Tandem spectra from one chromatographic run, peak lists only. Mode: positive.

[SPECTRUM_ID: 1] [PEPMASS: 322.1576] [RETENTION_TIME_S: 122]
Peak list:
• 86.1002 | 58
• 162.0827 | 61
• 182.0864 | 88
• 185.0066 | 81
• 249.0149 | 59
• 294.1271 | 58
• 303.1414 | 999
• 304.1460 | 224
• 320.1330 | 91
• 322.1541 | 158
//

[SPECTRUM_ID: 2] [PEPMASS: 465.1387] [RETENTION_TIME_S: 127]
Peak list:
• 130.0867 | 74
• 277.1625 | 62
• 308.0669 | 68
• 331.1748 | 66
• 363.1024 | 62
• 418.3187 | 62
• 433.1306 | 62
• 437.7182 | 74
• 463.2256 | 76
• 465.1358 | 999
//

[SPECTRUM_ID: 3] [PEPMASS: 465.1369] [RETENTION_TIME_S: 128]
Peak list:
• 93.0684 | 65
• 185.0856 | 46
• 195.0599 | 45
• 233.1586 | 59
• 305.1545 | 63
• 323.1609 | 52
• 332.1907 | 57
• 385.1530 | 80
• 463.1367 | 69
• 465.1382 | 999
//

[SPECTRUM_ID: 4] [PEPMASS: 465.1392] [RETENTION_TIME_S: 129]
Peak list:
• 130.1250 | 60
• 228.0068 | 66
• 232.1038 | 74
• 283.1727 | 87
• 307.2198 | 68
• 324.0998 | 68
• 349.9767 | 64
• 402.9995 | 102
• 431.2003 | 70
• 465.1361 | 999
//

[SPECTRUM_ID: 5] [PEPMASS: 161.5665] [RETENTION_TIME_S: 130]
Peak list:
• 87.0446 | 114
• 100.9956 | 179
• 113.0354 | 181
• 118.0537 | 120
• 126.0431 | 734
• 135.0529 | 123
• 139.0340 | 134
• 139.0536 | 999
• 145.0190 | 167
• 148.0574 | 352
//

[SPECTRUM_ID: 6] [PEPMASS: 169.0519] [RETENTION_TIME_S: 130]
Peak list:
• 100.9917 | 58
• 109.0288 | 83
• 117.0401 | 58
• 125.0276 | 85
• 129.9917 | 58
• 139.0525 | 401
• 145.0177 | 85
• 148.0545 | 143
• 160.9907 | 197
• 169.0524 | 999
//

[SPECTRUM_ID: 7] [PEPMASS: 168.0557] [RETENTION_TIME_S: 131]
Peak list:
• 100.9920 | 19
• 117.0376 | 28
• 126.0438 | 150
• 133.0248 | 15
• 139.0533 | 213
• 145.0176 | 15
• 146.0428 | 44
• 148.0579 | 77
• 155.0451 | 26
• 168.0555 | 999
//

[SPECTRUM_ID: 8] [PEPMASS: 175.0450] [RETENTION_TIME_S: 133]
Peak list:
• 87.0458 | 36
• 99.0781 | 49
• 102.0180 | 33
• 124.0313 | 69
• 126.0467 | 39
• 128.1114 | 36
• 133.0355 | 161
• 146.0427 | 234
• 155.0458 | 112
• 175.0453 | 999
//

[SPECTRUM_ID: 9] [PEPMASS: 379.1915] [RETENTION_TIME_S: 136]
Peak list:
• 126.0593 | 65
• 163.1263 | 81
• 220.0865 | 73
• 260.1624 | 71
• 318.1203 | 67
• 319.1533 | 65
• 361.1476 | 309
• 377.1447 | 184
• 377.1903 | 161
• 379.1932 | 999
//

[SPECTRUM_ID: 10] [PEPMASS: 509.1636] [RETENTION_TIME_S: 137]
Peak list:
• 165.1100 | 75
• 226.9453 | 65
• 229.1039 | 82
• 283.1180 | 66
• 327.2052 | 171
• 349.1883 | 175
• 465.6548 | 66
• 485.7181 | 63
• 507.1780 | 77
• 509.1616 | 999
//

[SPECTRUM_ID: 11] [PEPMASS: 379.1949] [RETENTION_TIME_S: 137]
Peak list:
• 227.0817 | 103
• 232.9725 | 72
• 294.0722 | 83
• 316.8845 | 70
• 320.1631 | 72
• 359.1124 | 103
• 361.1516 | 171
• 377.1416 | 335
• 377.2036 | 106
• 379.1964 | 999
//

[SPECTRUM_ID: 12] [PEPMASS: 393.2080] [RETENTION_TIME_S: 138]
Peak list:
• 133.0876 | 155
• 148.0759 | 159
• 199.0618 | 159
• 233.0808 | 253
• 304.1276 | 239
• 329.1246 | 206
• 339.8680 | 174
• 383.0873 | 169
• 391.1954 | 328
• 393.2083 | 999
//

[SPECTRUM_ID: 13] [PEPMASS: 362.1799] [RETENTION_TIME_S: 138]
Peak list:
• 85.0506 | 78
• 197.1276 | 117
• 201.1254 | 101
• 215.1435 | 93
• 243.1373 | 142
• 277.1335 | 72
• 314.1204 | 68
• 315.2254 | 68
• 360.1641 | 198
• 362.1791 | 999
//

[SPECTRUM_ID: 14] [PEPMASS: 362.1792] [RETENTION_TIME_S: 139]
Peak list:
• 86.0971 | 97
• 118.0889 | 105
• 151.0967 | 108
• 197.1288 | 140
• 215.1481 | 94
• 275.1010 | 105
• 300.1046 | 94
• 319.1357 | 123
• 346.1364 | 112
• 362.1796 | 999
//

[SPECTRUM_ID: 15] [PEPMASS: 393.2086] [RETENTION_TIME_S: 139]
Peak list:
• 132.0829 | 101
• 146.0590 | 98
• 149.0262 | 108
• 233.0784 | 111
• 250.1348 | 127
• 261.0571 | 105
• 363.1261 | 108
• 374.0149 | 117
• 391.1905 | 146
• 393.2111 | 999
//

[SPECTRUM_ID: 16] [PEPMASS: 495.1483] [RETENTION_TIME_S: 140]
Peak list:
• 119.0830 | 111
• 142.9457 | 101
• 183.0788 | 199
• 243.0359 | 107
• 266.3351 | 82
• 270.1311 | 109
• 330.1241 | 97
• 375.2073 | 92
• 454.2394 | 92
• 495.1474 | 999
//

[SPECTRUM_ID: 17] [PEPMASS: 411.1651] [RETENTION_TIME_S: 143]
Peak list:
• 217.0852 | 298
• 218.0897 | 138
• 247.0980 | 607
• 277.1025 | 136
• 349.1280 | 142
• 365.1476 | 236
• 367.1394 | 660
• 368.1439 | 131
• 409.2068 | 256
• 411.1668 | 999
//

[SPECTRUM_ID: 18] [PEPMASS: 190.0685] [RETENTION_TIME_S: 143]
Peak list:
• 126.0478 | 26
• 139.0512 | 158
• 144.0455 | 26
• 145.0177 | 42
• 148.0555 | 40
• 161.0649 | 253
• 163.0304 | 21
• 168.0551 | 19
• 181.0390 | 31
• 190.0685 | 999
//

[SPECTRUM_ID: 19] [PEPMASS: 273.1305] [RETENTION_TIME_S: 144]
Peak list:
• 82.0631 | 68
• 119.0514 | 65
• 152.0588 | 86
• 156.0092 | 68
• 183.1011 | 102
• 190.0650 | 65
• 199.1086 | 82
• 228.1573 | 61
• 263.0720 | 63
• 273.1311 | 999
//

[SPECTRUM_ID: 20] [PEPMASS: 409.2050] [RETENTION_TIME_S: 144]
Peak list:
• 203.0709 | 53
• 247.0965 | 105
• 277.1011 | 52
• 351.0739 | 47
• 367.1396 | 153
• 391.1917 | 345
• 392.2014 | 88
• 393.1079 | 52
• 407.1924 | 442
• 409.2050 | 999
//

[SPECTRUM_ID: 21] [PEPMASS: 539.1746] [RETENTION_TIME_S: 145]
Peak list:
• 142.9390 | 28
• 193.0420 | 24
• 278.0071 | 24
• 419.2235 | 192
• 437.2377 | 34
• 439.2540 | 28
• 487.0645 | 24
• 536.2354 | 55
• 537.2466 | 29
• 539.1743 | 999
//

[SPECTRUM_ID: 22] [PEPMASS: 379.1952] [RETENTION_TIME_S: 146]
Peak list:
• 105.0599 | 13
• 229.1066 | 12
• 261.1324 | 22
• 282.9734 | 16
• 319.1367 | 119
• 320.1385 | 40
• 347.1667 | 20
• 377.0747 | 14
• 377.1420 | 999
• 379.1919 | 199
//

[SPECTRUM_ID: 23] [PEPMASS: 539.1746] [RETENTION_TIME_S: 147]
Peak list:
• 171.0785 | 22
• 419.2270 | 103
• 420.2261 | 30
• 437.2413 | 57
• 439.2385 | 36
• 523.2589 | 37
• 536.2156 | 25
• 537.0873 | 22
• 537.1942 | 41
• 539.1738 | 999
//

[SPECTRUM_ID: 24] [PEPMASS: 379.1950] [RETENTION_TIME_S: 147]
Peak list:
• 112.0887 | 50
• 188.1103 | 52
• 199.1466 | 72
• 262.1554 | 48
• 288.1378 | 49
• 319.1332 | 208
• 347.1654 | 56
• 377.1402 | 934
• 377.2148 | 97
• 379.1953 | 999
//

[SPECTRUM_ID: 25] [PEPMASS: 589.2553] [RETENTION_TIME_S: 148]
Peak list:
• 128.0713 | 101
• 179.1057 | 106
• 323.0206 | 111
• 349.1754 | 192
• 393.2085 | 138
• 437.2352 | 183
• 439.1736 | 104
• 481.2652 | 185
• 586.2819 | 225
• 589.2509 | 999
//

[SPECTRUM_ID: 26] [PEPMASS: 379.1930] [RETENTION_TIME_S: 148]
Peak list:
• 133.0871 | 109
• 179.0856 | 70
• 213.0407 | 66
• 234.1245 | 66
• 252.1159 | 72
• 263.1401 | 101
• 285.1257 | 98
• 377.1431 | 576
• 377.2020 | 82
• 379.1962 | 999
//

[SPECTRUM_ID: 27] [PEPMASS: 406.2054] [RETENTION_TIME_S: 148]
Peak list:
• 119.0868 | 93
• 151.0852 | 83
• 226.1194 | 93
• 254.0935 | 93
• 283.0636 | 76
• 297.0612 | 104
• 373.6673 | 76
• 391.1324 | 74
• 404.2156 | 121
• 406.2059 | 999
//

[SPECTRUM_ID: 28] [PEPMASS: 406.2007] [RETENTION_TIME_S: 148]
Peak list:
• 152.1499 | 350
• 275.1125 | 517
• 277.1196 | 394
• 294.1503 | 403
• 319.1376 | 754
• 344.1994 | 342
• 359.7446 | 324
• 383.1909 | 535
• 404.1828 | 491
• 406.2024 | 999
//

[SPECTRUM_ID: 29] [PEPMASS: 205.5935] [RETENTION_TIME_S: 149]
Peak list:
• 100.9924 | 79
• 130.0464 | 56
• 139.0513 | 388
• 142.9993 | 54
• 145.0178 | 99
• 161.0659 | 860
• 163.0276 | 218
• 181.0389 | 125
• 183.0786 | 999
• 189.0444 | 219
//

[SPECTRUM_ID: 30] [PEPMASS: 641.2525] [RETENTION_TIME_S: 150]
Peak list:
• 89.0609 | 201
• 133.0865 | 258
• 134.0907 | 23
• 156.0121 | 135
• 177.1133 | 126
• 221.1404 | 24
• 271.0320 | 136
• 272.0336 | 24
• 371.2278 | 999
• 372.2326 | 175
//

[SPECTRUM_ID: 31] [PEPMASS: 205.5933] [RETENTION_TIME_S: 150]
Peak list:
• 117.0412 | 98
• 139.0527 | 362
• 140.0573 | 81
• 145.0181 | 419
• 148.0576 | 125
• 161.0653 | 517
• 163.0292 | 336
• 181.0409 | 158
• 183.0787 | 999
• 189.0450 | 191
//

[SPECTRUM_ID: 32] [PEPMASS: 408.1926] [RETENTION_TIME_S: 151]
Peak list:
• 349.1835 | 613
• 350.1859 | 111
• 408.1923 | 999
//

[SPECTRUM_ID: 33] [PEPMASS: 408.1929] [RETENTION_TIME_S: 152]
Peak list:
• 349.1837 | 559
• 350.1870 | 96
• 408.1927 | 999
//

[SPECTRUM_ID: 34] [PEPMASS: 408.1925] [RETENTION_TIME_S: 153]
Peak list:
• 349.1850 | 642
• 350.1876 | 73
• 351.1903 | 39
• 408.1921 | 999
//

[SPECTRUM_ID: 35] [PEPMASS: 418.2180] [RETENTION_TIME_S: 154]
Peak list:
• 103.0399 | 947
• 133.0857 | 127
• 147.0653 | 126
• 191.0920 | 231
• 235.1184 | 190
• 353.1801 | 403
• 363.1630 | 999
• 399.1857 | 611
• 400.1857 | 149
• 416.2146 | 431
//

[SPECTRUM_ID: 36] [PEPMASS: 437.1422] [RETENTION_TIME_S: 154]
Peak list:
• 207.0559 | 65
• 221.0752 | 115
• 263.1357 | 86
• 295.2100 | 59
• 349.1810 | 97
• 364.1622 | 99
• 372.0884 | 62
• 379.1994 | 72
• 435.2231 | 330
• 437.1363 | 999
//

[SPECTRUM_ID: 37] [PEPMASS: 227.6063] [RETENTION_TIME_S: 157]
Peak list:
• 126.0460 | 55
• 139.0528 | 115
• 145.0185 | 329
• 161.0655 | 446
• 163.0298 | 223
• 181.0341 | 54
• 183.0800 | 532
• 189.0446 | 167
• 205.0915 | 999
• 207.0543 | 376
//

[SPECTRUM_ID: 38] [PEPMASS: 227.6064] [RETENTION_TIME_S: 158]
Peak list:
• 126.0458 | 127
• 145.0184 | 320
• 148.0584 | 119
• 161.0651 | 528
• 163.0261 | 254
• 174.0711 | 114
• 183.0791 | 595
• 189.0449 | 375
• 205.0912 | 999
• 207.0537 | 433
//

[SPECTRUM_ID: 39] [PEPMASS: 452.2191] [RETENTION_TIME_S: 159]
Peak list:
• 393.2100 | 560
• 394.2140 | 108
• 452.2187 | 999
//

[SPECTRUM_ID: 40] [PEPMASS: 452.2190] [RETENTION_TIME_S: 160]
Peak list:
• 393.2100 | 577
• 394.2126 | 104
• 452.2186 | 999
//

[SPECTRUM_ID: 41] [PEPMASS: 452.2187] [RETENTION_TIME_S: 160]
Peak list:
• 393.2109 | 595
• 394.2150 | 98
• 452.2188 | 999
//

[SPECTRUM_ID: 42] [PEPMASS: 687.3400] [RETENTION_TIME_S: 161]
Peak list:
• 143.0924 | 34
• 404.2336 | 34
• 525.2862 | 127
• 527.2979 | 34
• 641.2208 | 37
• 675.2914 | 47
• 684.2686 | 46
• 684.3391 | 35
• 685.2625 | 353
• 687.3393 | 999
//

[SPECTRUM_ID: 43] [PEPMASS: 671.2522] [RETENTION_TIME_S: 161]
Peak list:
• 123.1154 | 82
• 145.0748 | 84
• 260.0564 | 84
• 421.1428 | 95
• 551.2971 | 138
• 569.3132 | 86
• 570.3248 | 114
• 571.3138 | 168
• 592.3420 | 91
• 671.2552 | 999
//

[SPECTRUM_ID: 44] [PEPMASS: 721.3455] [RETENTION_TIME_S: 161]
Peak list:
• 230.1678 | 91
• 279.1672 | 93
• 351.1409 | 101
• 367.1142 | 145
• 375.1970 | 110
• 393.2137 | 116
• 395.1452 | 133
• 481.2636 | 141
• 637.3108 | 95
• 721.3420 | 999
//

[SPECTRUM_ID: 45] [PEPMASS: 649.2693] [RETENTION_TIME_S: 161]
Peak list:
• 123.1072 | 47
• 135.0895 | 51
• 169.0976 | 74
• 189.1281 | 48
• 393.8466 | 50
• 523.3121 | 59
• 569.3129 | 999
• 570.3194 | 272
• 571.3120 | 122
• 647.2733 | 59
//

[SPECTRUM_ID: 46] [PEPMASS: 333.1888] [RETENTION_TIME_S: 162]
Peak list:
• 107.0891 | 106
• 112.0734 | 83
• 147.0819 | 83
• 173.1284 | 189
• 201.1253 | 160
• 215.1474 | 88
• 237.1570 | 104
• 288.1461 | 111
• 329.9959 | 91
• 333.1910 | 999
//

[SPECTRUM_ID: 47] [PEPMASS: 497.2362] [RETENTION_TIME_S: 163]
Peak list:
• 114.0663 | 7
• 116.0724 | 13
• 205.0989 | 7
• 249.1215 | 15
• 304.1754 | 7
• 344.1446 | 7
• 349.7669 | 7
• 405.7260 | 8
• 495.2437 | 40
• 497.2360 | 999
//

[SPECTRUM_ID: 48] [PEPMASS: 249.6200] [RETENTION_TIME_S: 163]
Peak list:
• 145.0183 | 296
• 161.0670 | 448
• 163.0290 | 195
• 183.0787 | 321
• 189.0436 | 340
• 196.0849 | 99
• 205.0925 | 345
• 207.0555 | 308
• 227.1054 | 999
• 233.0692 | 509
//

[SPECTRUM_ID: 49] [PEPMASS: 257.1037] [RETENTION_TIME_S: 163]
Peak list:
• 138.0347 | 430
• 147.0378 | 300
• 160.0466 | 242
• 179.0021 | 122
• 182.0618 | 250
• 204.0762 | 109
• 205.0179 | 250
• 235.0891 | 140
• 249.0418 | 226
• 257.1047 | 999
//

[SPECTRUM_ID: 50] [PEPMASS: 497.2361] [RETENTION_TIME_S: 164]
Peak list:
• 437.2366 | 158
• 438.2395 | 23
• 495.2420 | 999
• 497.2375 | 251
//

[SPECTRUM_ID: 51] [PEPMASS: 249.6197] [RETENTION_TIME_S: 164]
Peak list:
• 139.0526 | 125
• 145.0185 | 266
• 161.0655 | 400
• 163.0287 | 242
• 183.0787 | 303
• 189.0448 | 281
• 205.0916 | 347
• 207.0539 | 424
• 227.1048 | 999
• 233.0701 | 295
//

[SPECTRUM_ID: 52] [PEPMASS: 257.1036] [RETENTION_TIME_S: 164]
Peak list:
• 160.0488 | 585
• 182.0618 | 436
• 196.0863 | 322
• 205.0151 | 333
• 205.0901 | 422
• 227.1073 | 542
• 235.0914 | 295
• 249.0409 | 444
• 251.0869 | 298
• 257.1037 | 999
//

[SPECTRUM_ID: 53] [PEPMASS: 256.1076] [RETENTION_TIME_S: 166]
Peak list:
• 139.0529 | 69
• 145.0162 | 60
• 161.0644 | 120
• 168.0558 | 71
• 174.0757 | 94
• 183.0798 | 171
• 205.0928 | 76
• 225.0911 | 65
• 227.1079 | 80
• 256.1076 | 999
//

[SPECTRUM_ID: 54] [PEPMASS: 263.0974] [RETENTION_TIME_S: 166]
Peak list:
• 139.0518 | 165
• 146.0419 | 245
• 161.0649 | 135
• 168.0553 | 294
• 181.0600 | 324
• 203.0789 | 134
• 212.0822 | 122
• 225.0845 | 115
• 234.0923 | 194
• 263.0987 | 999
//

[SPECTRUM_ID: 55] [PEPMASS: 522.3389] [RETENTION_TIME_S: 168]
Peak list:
• 89.0605 | 432
• 133.0867 | 492
• 177.1127 | 211
• 221.1392 | 76
• 271.1314 | 127
• 503.3064 | 999
• 504.3100 | 221
• 505.3127 | 51
• 520.3330 | 944
• 522.3375 | 57
//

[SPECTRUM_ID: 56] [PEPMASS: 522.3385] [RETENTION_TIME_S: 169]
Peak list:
• 89.0606 | 451
• 133.0868 | 484
• 177.1126 | 234
• 221.1380 | 72
• 265.1657 | 49
• 271.1313 | 168
• 503.3064 | 999
• 504.3100 | 228
• 505.3117 | 52
• 520.3331 | 929
//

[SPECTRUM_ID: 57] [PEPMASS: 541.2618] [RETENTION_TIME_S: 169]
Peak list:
• 172.1214 | 5
• 179.1293 | 5
• 191.1450 | 5
• 233.0681 | 6
• 271.1305 | 11
• 481.2625 | 70
• 483.2486 | 5
• 539.2682 | 463
• 541.2630 | 999
//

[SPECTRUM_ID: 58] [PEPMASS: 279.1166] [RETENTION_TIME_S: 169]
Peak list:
• 120.0794 | 228
• 138.0343 | 508
• 147.0380 | 631
• 160.0470 | 623
• 182.0576 | 414
• 205.0156 | 362
• 205.0713 | 139
• 235.0923 | 149
• 249.0417 | 291
• 279.1184 | 999
//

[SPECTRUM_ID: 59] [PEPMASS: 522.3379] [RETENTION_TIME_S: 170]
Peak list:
• 89.0605 | 463
• 133.0868 | 463
• 177.1127 | 202
• 221.1384 | 69
• 271.1304 | 43
• 503.3062 | 999
• 504.3101 | 222
• 505.3088 | 49
• 520.3329 | 883
• 522.3364 | 42
//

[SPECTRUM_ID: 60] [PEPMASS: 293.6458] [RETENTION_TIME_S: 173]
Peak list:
• 161.0661 | 290
• 163.0280 | 305
• 183.0797 | 194
• 189.0435 | 429
• 207.0549 | 376
• 233.0697 | 480
• 249.1181 | 242
• 251.0812 | 308
• 271.1306 | 999
• 277.0977 | 394
//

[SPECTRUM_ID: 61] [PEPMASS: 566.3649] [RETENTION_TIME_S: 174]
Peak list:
• 89.0606 | 397
• 133.0866 | 374
• 177.1125 | 163
• 221.1392 | 39
• 293.1436 | 82
• 547.3326 | 640
• 548.3353 | 163
• 549.3369 | 41
• 564.3593 | 999
• 566.3665 | 58
//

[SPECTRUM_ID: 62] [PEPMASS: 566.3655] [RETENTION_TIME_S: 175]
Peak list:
• 87.0450 | 38
• 89.0605 | 419
• 133.0867 | 419
• 177.1122 | 166
• 221.1377 | 42
• 547.3323 | 689
• 548.3362 | 156
• 549.3375 | 50
• 564.3589 | 999
• 566.3637 | 62
//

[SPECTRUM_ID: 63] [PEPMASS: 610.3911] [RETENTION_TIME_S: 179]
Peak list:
• 89.0606 | 295
• 133.0869 | 308
• 177.1129 | 121
• 221.1391 | 31
• 315.1579 | 51
• 591.3586 | 433
• 592.3626 | 125
• 593.3641 | 34
• 608.3857 | 999
• 610.3898 | 71
//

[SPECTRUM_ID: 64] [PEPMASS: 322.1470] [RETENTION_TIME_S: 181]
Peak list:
• 144.0759 | 94
• 146.0430 | 76
• 159.0508 | 84
• 168.0540 | 137
• 177.0462 | 84
• 203.0734 | 80
• 207.0530 | 77
• 225.0849 | 145
• 278.1164 | 77
• 322.1478 | 999
//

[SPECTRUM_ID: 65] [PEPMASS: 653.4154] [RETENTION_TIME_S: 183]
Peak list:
• 87.0451 | 112
• 89.0605 | 907
• 133.0868 | 990
• 134.0899 | 76
• 177.1128 | 362
• 337.1696 | 71
• 635.3856 | 908
• 636.3867 | 303
• 637.3898 | 72
• 653.4148 | 999
//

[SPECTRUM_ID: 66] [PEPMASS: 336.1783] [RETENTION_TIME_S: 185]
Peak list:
• 89.0612 | 641
• 103.0401 | 536
• 136.0749 | 765
• 166.0896 | 586
• 177.1113 | 999
• 182.0843 | 376
• 188.1054 | 463
• 207.0559 | 527
• 218.0995 | 302
• 232.1295 | 321
//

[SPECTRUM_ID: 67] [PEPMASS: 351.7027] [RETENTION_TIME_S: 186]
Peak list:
• 89.0603 | 999
• 90.0632 | 49
• 133.0869 | 644
• 144.0776 | 555
• 166.0906 | 507
• 177.1142 | 309
• 188.1041 | 306
• 210.1171 | 172
• 221.1383 | 88
• 232.1307 | 98
//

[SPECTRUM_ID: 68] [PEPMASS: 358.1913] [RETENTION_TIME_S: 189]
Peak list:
• 89.0607 | 999
• 103.0398 | 719
• 133.0874 | 438
• 144.0776 | 421
• 166.0900 | 685
• 173.0790 | 320
• 177.1135 | 292
• 188.1021 | 473
• 340.2025 | 251
• 351.2035 | 397
//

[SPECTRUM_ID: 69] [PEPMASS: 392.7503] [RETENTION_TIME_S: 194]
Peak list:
• 80.0555 | 133
• 89.0607 | 999
• 133.0869 | 911
• 144.0780 | 186
• 155.0994 | 215
• 166.0922 | 224
• 177.1128 | 563
• 188.1040 | 144
• 199.1257 | 217
• 221.1390 | 302
//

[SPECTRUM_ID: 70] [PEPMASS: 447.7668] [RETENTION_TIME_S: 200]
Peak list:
• 89.0607 | 999
• 133.0862 | 939
• 166.0914 | 325
• 177.1127 | 438
• 188.1047 | 502
• 210.1167 | 383
• 232.1302 | 282
• 254.1401 | 300
• 439.2523 | 791
• 439.7572 | 300
//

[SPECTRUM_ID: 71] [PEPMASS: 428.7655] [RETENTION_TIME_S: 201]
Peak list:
• 87.0465 | 93
• 89.0606 | 999
• 102.0681 | 205
• 124.0818 | 287
• 133.0866 | 867
• 146.0945 | 142
• 155.1010 | 359
• 177.1136 | 603
• 199.1266 | 181
• 221.1380 | 233
//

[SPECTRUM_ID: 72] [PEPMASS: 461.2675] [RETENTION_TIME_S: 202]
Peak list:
• 89.0606 | 962
• 133.0867 | 999
• 144.0784 | 409
• 166.0913 | 475
• 177.1129 | 549
• 188.1045 | 400
• 199.1266 | 138
• 210.1168 | 215
• 221.1403 | 229
• 232.1303 | 154
//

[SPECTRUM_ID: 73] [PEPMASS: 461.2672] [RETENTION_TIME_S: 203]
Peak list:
• 89.0606 | 999
• 133.0865 | 851
• 144.0782 | 333
• 166.0907 | 396
• 177.1131 | 498
• 188.1041 | 362
• 199.1273 | 175
• 210.1175 | 244
• 221.1395 | 230
• 254.1434 | 121
//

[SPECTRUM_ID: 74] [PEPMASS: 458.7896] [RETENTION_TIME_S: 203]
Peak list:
• 89.0606 | 999
• 133.0871 | 918
• 144.0777 | 190
• 166.0913 | 288
• 177.1135 | 461
• 188.1015 | 171
• 199.1255 | 206
• 210.1177 | 157
• 221.1376 | 246
• 457.2326 | 166
//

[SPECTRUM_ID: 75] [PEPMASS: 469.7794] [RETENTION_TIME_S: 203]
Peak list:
• 89.0603 | 903
• 133.0855 | 999
• 144.0791 | 306
• 166.0914 | 371
• 177.1127 | 418
• 188.1036 | 357
• 210.1174 | 380
• 221.1401 | 288
• 232.1302 | 302
• 461.2686 | 661
//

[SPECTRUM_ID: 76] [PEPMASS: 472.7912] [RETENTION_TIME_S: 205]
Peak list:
• 80.0555 | 115
• 89.0605 | 999
• 102.0684 | 167
• 124.0821 | 159
• 133.0870 | 982
• 146.0943 | 132
• 155.1002 | 341
• 177.1129 | 654
• 199.1261 | 249
• 221.1398 | 226
//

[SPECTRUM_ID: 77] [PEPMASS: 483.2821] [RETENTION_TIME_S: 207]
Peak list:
• 89.0607 | 999
• 133.0870 | 447
• 144.0788 | 159
• 166.0892 | 143
• 177.1133 | 341
• 188.1066 | 98
• 199.1299 | 115
• 210.1185 | 182
• 221.1383 | 188
• 232.1280 | 150
//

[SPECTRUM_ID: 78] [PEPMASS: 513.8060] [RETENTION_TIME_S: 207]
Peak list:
• 89.0605 | 999
• 133.0867 | 848
• 166.0910 | 229
• 177.1129 | 539
• 210.1180 | 235
• 221.1401 | 221
• 232.1314 | 286
• 276.1584 | 219
• 505.2937 | 716
• 505.7962 | 365
//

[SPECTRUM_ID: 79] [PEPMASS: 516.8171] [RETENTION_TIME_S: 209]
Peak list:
• 80.0557 | 125
• 87.0443 | 136
• 89.0606 | 999
• 102.0694 | 137
• 133.0867 | 936
• 155.1001 | 283
• 177.1122 | 764
• 199.1256 | 227
• 221.1400 | 321
• 243.1528 | 135
//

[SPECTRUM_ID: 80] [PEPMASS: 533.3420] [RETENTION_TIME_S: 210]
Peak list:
• 89.0606 | 972
• 133.0872 | 999
• 144.0795 | 294
• 166.0909 | 451
• 177.1111 | 657
• 232.1277 | 360
• 524.8292 | 369
• 527.3043 | 508
• 527.8073 | 378
• 531.2859 | 398
//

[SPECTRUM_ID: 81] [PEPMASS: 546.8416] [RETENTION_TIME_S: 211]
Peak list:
• 89.0606 | 975
• 133.0865 | 999
• 144.0774 | 167
• 166.0912 | 243
• 177.1124 | 543
• 188.1056 | 208
• 210.1174 | 152
• 221.1387 | 272
• 232.1311 | 188
• 545.2870 | 478
//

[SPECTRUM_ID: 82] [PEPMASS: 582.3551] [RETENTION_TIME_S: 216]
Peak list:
• 87.0458 | 99
• 89.0607 | 663
• 124.0812 | 86
• 133.0868 | 999
• 155.1003 | 239
• 177.1128 | 578
• 199.1254 | 224
• 221.1399 | 378
• 243.1532 | 174
• 265.1661 | 133
//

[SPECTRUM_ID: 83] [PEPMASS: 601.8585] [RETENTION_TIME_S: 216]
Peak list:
• 89.0605 | 754
• 133.0870 | 551
• 177.1129 | 342
• 221.1372 | 234
• 232.1302 | 230
• 590.8689 | 231
• 593.3458 | 611
• 593.8468 | 401
• 599.8813 | 238
• 601.8611 | 999
//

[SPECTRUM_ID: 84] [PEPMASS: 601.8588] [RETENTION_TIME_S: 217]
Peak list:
• 89.0606 | 902
• 133.0859 | 831
• 144.0768 | 220
• 177.1120 | 615
• 221.1432 | 340
• 265.1647 | 182
• 593.3468 | 562
• 593.8491 | 344
• 599.3783 | 203
• 601.8565 | 999
//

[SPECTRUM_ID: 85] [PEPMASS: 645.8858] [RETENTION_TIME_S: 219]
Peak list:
• 89.0606 | 643
• 133.0872 | 652
• 144.0772 | 164
• 177.1125 | 358
• 634.8947 | 164
• 637.3695 | 374
• 637.8728 | 285
• 643.4052 | 277
• 643.9138 | 166
• 645.8848 | 999
//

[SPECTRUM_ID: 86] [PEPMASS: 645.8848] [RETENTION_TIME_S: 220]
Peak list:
• 89.0608 | 713
• 133.0868 | 576
• 177.1137 | 332
• 221.1413 | 238
• 634.8929 | 190
• 637.3746 | 251
• 637.8729 | 253
• 643.4107 | 244
• 643.9070 | 157
• 645.8862 | 999
//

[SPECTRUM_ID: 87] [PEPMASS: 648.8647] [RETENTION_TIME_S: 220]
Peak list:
• 89.0611 | 538
• 133.0869 | 546
• 177.1142 | 206
• 221.1390 | 95
• 637.3719 | 225
• 637.8739 | 94
• 645.8872 | 553
• 646.3893 | 394
• 646.8903 | 169
• 648.8655 | 999
//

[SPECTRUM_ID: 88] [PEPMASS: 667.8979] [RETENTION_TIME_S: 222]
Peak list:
• 89.0601 | 417
• 133.0875 | 393
• 144.0788 | 124
• 177.1137 | 296
• 265.1691 | 120
• 659.3835 | 234
• 659.8797 | 128
• 665.4222 | 263
• 665.9208 | 139
• 667.8971 | 999
//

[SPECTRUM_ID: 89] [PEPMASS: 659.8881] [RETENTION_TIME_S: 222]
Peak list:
• 89.0606 | 734
• 124.0812 | 156
• 133.0871 | 999
• 166.0927 | 226
• 177.1141 | 577
• 188.1045 | 171
• 254.1432 | 214
• 265.1662 | 158
• 656.9078 | 233
• 659.8860 | 214
//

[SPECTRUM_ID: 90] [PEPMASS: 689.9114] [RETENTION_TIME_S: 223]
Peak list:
• 89.0602 | 441
• 133.0867 | 646
• 177.1155 | 242
• 678.9205 | 141
• 679.4258 | 140
• 681.3932 | 150
• 681.9013 | 135
• 687.4360 | 371
• 687.9407 | 171
• 689.9117 | 999
//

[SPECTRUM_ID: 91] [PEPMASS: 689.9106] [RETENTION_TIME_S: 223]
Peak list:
• 89.0607 | 601
• 133.0869 | 541
• 144.0788 | 98
• 177.1125 | 294
• 678.9160 | 115
• 681.3987 | 249
• 681.9001 | 214
• 687.4344 | 252
• 687.9369 | 145
• 689.9102 | 999
//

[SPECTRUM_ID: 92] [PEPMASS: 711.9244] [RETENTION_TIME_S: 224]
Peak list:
• 89.0608 | 510
• 133.0864 | 460
• 144.0769 | 78
• 177.1126 | 282
• 700.9444 | 190
• 703.4102 | 202
• 704.4144 | 89
• 709.4474 | 339
• 709.9438 | 277
• 711.9241 | 999
//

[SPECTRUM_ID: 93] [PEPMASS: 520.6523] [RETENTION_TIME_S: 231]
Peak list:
• 80.0561 | 144
• 87.0451 | 170
• 89.0606 | 893
• 102.0684 | 244
• 124.0821 | 289
• 133.0871 | 999
• 155.1000 | 486
• 177.1133 | 688
• 199.1266 | 239
• 221.1399 | 187
//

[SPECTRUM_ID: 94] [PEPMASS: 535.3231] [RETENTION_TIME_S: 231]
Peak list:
• 80.0558 | 147
• 89.0604 | 915
• 102.0691 | 231
• 124.0813 | 239
• 133.0868 | 999
• 146.0938 | 184
• 155.1007 | 336
• 168.1093 | 153
• 177.1125 | 688
• 221.1396 | 350
//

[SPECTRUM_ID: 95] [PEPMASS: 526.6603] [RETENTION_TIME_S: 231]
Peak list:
• 89.0605 | 795
• 102.0683 | 150
• 124.0825 | 208
• 133.0858 | 999
• 146.0949 | 236
• 155.1002 | 290
• 177.1127 | 723
• 199.1285 | 153
• 210.1202 | 113
• 221.1390 | 255
//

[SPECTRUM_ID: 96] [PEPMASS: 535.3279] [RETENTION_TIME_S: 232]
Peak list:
• 87.0452 | 135
• 89.0602 | 664
• 102.0688 | 233
• 124.0815 | 338
• 133.0867 | 999
• 146.0939 | 121
• 155.0997 | 337
• 177.1133 | 733
• 199.1259 | 223
• 221.1393 | 252
//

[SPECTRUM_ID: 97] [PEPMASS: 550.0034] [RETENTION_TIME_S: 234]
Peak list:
• 89.0609 | 929
• 124.0816 | 319
• 133.0869 | 999
• 155.1005 | 317
• 168.1072 | 143
• 177.1124 | 393
• 188.1039 | 150
• 199.1257 | 315
• 221.1398 | 284
• 265.1659 | 148
//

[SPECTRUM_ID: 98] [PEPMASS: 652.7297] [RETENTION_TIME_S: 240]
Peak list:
• 89.0612 | 999
• 124.0798 | 181
• 131.0708 | 197
• 133.0867 | 905
• 144.0787 | 224
• 155.1008 | 361
• 177.1120 | 699
• 199.1277 | 514
• 221.1395 | 511
• 243.1519 | 206
//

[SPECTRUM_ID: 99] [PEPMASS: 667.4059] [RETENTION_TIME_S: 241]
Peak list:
• 89.0610 | 644
• 124.0835 | 410
• 133.0859 | 825
• 155.1006 | 148
• 166.0914 | 160
• 177.1120 | 999
• 199.1259 | 367
• 221.1377 | 533
• 243.1521 | 132
• 265.1645 | 208
//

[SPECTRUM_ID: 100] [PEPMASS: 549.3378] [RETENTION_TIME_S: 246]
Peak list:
• 89.0606 | 999
• 102.0690 | 166
• 124.0827 | 171
• 133.0870 | 641
• 146.0935 | 207
• 177.1121 | 589
• 199.1278 | 206
• 221.1389 | 184
• 243.1537 | 195
• 547.3099 | 957
//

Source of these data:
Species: Homo sapiens
MS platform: maXis
Study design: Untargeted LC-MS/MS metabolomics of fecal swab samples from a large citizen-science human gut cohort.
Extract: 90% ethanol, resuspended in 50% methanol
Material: feces
Project: AmericanGut3K dataset
